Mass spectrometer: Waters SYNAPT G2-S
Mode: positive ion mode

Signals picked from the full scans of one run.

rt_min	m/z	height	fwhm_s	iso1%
1.97	190.930	2.0e2	43	-
1.98	312.328	1.7e2	9	-
1.98	138.957	1.5e2	8	-
1.98	172.130	1.4e2	8	-
1.98	179.912	1.4e2	23	-
1.98	258.888	1.2e2	5	-
1.98	93.006	1.2e2	6	-
1.98	209.979	8.3e1	5	-
2.00	194.116	3.0e2	4	-
2.00	195.910	2.5e2	13	-
2.00	162.935	9.6e1	5	-
2.01	199.178	2.0e2	13	-
2.01	92.960	1.2e2	15	-
2.01	218.864	1.0e2	5	-
2.03	110.003	1.5e2	5	-
2.03	272.879	1.2e2	13	-
2.03	130.961	9.8e1	10	-
2.04	166.954	3.2e2	16	-
2.04	118.080	2.2e2	5	-
2.04	142.956	2.0e2	4	-
2.04	101.933	8.9e1	7	-
2.05	100.950	3.3e2	18	-
2.05	136.925	2.0e2	15	-
2.05	241.882	1.6e2	17	-
2.05	192.144	1.5e2	7	-
2.05	114.966	1.2e2	13	-
2.05	269.915	9.2e1	9	-
2.07	293.110	1.7e2	10	-
2.07	86.011	1.3e2	7	-
2.07	429.251	1.2e2	23	-
2.07	114.978	1.1e2	7	-
2.07	177.944	1.1e2	11	-
2.09	279.863	2.1e2	10	-
2.09	170.113	1.3e2	9	-
2.09	180.944	1.2e2	12	-
2.09	145.030	8.3e1	9	-
2.13	137.958	4.0e2	24	-
2.13	143.955	1.7e2	20	-
2.13	219.932	1.3e2	14	-
2.13	258.886	1.2e2	10	-
2.15	102.007	3.8e2	9	-
2.15	98.965	2.0e2	7	-
2.15	213.886	1.5e2	10	-
2.16	174.144	1.8e2	8	-
2.16	138.983	1.4e2	8	-
2.16	187.123	1.3e2	16	-
2.18	201.886	1.9e2	8	-
2.18	205.929	1.4e2	12	-
2.18	127.950	1.3e2	19	-
2.19	109.963	1.6e2	16	-
2.20	176.981	2.0e2	11	-
2.20	161.091	1.9e2	10	-
2.20	140.994	1.6e2	5	-
2.20	131.076	1.6e2	7	-
2.20	88.975	1.6e2	4	-
2.20	167.911	8.7e1	7	-
2.20	383.265	8.2e1	12	-
2.21	131.997	1.1e2	8	-
2.21	280.874	1.0e2	8	-
2.21	172.975	9.0e1	8	-
2.22	126.966	2.9e2	12	-
2.22	214.138	2.0e2	7	-
2.22	162.932	1.6e2	6	-
2.23	90.970	1.3e2	13	-
2.23	367.267	1.0e2	5	-
2.24	173.073	2.5e2	4	-
2.24	172.128	1.2e2	6	-
2.24	168.009	9.3e1	8	-
2.25	116.970	3.2e2	6	-
2.25	127.971	1.8e2	4	-
2.25	312.328	1.4e2	12	-
2.25	186.895	6.6e1	4	-
2.27	173.926	1.8e2	8	-
2.27	114.962	1.5e2	8	-
2.27	112.966	1.1e2	6	-
2.27	104.002	4.3e2	4	-
2.27	268.911	2.9e2	9	-
2.27	197.124	2.8e2	8	-
2.27	136.927	2.5e2	7	-
2.27	391.268	1.6e2	10	-
2.27	112.961	1.3e2	16	-
2.27	222.956	8.0e1	7	-
2.29	194.114	3.4e2	11	-
2.29	214.915	2.9e2	19	-
2.29	170.090	1.1e2	11	-
2.29	124.950	9.9e1	6	-
2.29	125.967	9.4e1	6	-
2.29	280.869	8.8e1	7	-
2.30	192.936	2.6e2	7	-
2.30	262.862	9.3e1	5	-
2.30	92.960	6.0e1	5	-
2.34	100.950	2.8e2	9	-
2.34	127.974	2.7e2	8	-
2.34	114.979	1.2e2	9	-
2.34	171.973	1.1e2	6	-
2.34	113.065	9.4e1	7	-
2.35	218.928	1.5e2	12	-
2.35	163.107	1.5e2	14	-
2.36	102.006	3.3e2	2	-
2.36	413.274	2.0e2	9	-
